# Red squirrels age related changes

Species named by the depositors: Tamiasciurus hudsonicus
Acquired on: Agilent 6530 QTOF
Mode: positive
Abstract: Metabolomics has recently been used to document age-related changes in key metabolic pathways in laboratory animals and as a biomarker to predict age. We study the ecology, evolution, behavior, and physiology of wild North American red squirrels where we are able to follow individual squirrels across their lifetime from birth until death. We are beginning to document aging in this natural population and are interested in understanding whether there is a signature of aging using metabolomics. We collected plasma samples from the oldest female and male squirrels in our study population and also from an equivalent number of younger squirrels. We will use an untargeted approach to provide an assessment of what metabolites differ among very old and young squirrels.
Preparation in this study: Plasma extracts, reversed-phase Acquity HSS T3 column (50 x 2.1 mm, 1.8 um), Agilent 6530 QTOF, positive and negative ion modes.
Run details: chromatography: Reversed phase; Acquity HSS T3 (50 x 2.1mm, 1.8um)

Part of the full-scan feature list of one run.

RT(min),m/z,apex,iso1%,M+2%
24.01,142.990,7.0e3,-,-
24.01,116.986,6.6e3,-,-
24.01,904.750,4.6e3,-,-
24.01,900.782,3.0e3,-,-
24.02,409.754,1.0e4,47,-
24.02,834.596,4.0e3,-,-
24.02,133.930,4.0e3,-,-
24.02,155.003,3.9e3,-,-
24.02,583.470,3.2e3,43,-
24.03,783.558,4.5e3,-,-
24.04,589.248,8.1e3,41,-
24.04,854.578,7.2e3,-,-
24.04,594.487,5.8e3,-,-
24.04,718.543,3.6e3,-,-
24.04,616.467,3.3e3,45,-
24.04,397.756,1.5e4,46,-
24.04,476.316,6.0e3,28,-
24.04,846.522,3.2e3,-,-
24.05,749.031,6.7e3,96,-
24.05,752.042,5.2e3,48,-
24.05,759.555,4.5e3,-,-
24.05,793.550,4.3e3,-,-
24.05,758.028,4.3e3,-,-
24.05,741.537,3.2e3,-,-
24.06,400.764,1.8e4,47,-
24.06,799.509,6.7e3,-,-
24.06,379.253,4.8e3,-,-
24.06,399.763,4.4e3,46,-
24.07,380.252,1.3e4,47,-
24.07,732.034,1.0e4,97,-
24.07,401.763,8.9e3,46,-
24.07,381.250,6.8e3,-,-
24.07,776.580,6.5e3,-,-
24.07,728.553,6.2e3,-,-
24.07,731.035,3.6e3,-,-
24.07,397.262,3.4e3,-,-
24.08,728.030,3.7e3,-,-
24.09,184.073,3.2e3,-,-
24.12,761.032,7.9e3,114,-
24.12,831.575,7.0e3,-,-
24.12,770.018,4.2e3,-,-
24.13,409.754,1.3e4,52,-
24.13,761.037,8.2e3,110,-
24.14,852.552,4.9e3,59,-
24.14,800.514,3.7e3,-,-
24.14,764.041,3.3e3,127,-
24.14,478.331,6.8e3,31,-
24.14,749.035,5.7e3,102,-
24.14,787.529,5.6e3,73,31
24.14,591.263,4.7e3,42,-
24.14,752.042,3.2e3,-,-
24.15,768.553,2.3e4,50,-
24.15,397.756,1.4e4,49,-
24.15,790.536,1.3e4,50,-
24.15,591.266,4.7e3,42,-
24.15,403.756,3.0e3,61,-
24.16,372.749,7.0e3,43,-
24.16,774.041,4.7e3,100,-
24.16,777.553,3.1e3,-,-
24.17,422.762,1.8e4,50,-
24.17,809.568,6.7e3,-,-
24.17,800.530,4.4e3,63,-
24.17,804.035,3.6e3,-,-
24.17,431.753,3.5e3,47,-
24.17,779.035,3.2e3,41,-
24.18,764.529,4.0e3,78,-
24.18,431.749,3.4e3,-,-
24.19,391.755,5.9e3,-,-
24.19,797.529,3.6e3,-,-
24.19,817.048,3.4e3,-,-
24.19,762.043,3.3e3,122,-
24.19,823.526,3.0e3,-,-
24.20,502.331,1.2e4,28,12
24.20,337.167,6.8e3,23,43
24.20,813.545,5.4e3,92,-
24.20,792.038,3.8e3,-,-
24.20,786.561,3.5e3,-,-
24.21,801.541,1.1e4,90,-
24.21,419.749,8.7e3,52,-
24.21,615.263,7.3e3,45,-
24.21,810.533,5.8e3,83,-
24.21,420.747,4.7e3,42,-
24.21,418.749,3.7e3,67,-
24.21,866.524,3.2e3,57,30
24.21,803.040,3.1e3,-,-
24.22,285.132,4.3e3,40,-
24.22,785.022,3.2e3,-,-
24.22,884.500,3.0e3,60,-
24.23,775.051,1.1e4,91,-
24.23,740.538,5.1e3,-,-
24.23,785.033,3.8e3,-,-
24.24,393.259,1.1e4,51,-
24.24,394.256,6.0e3,55,-
24.24,748.559,5.4e3,87,-
24.24,778.057,5.0e3,56,-
24.24,392.260,4.1e3,-,-
24.24,385.275,3.7e3,-,-
24.24,824.522,5.9e3,61,-
24.24,389.757,3.2e3,67,-
24.24,856.573,3.1e3,-,-
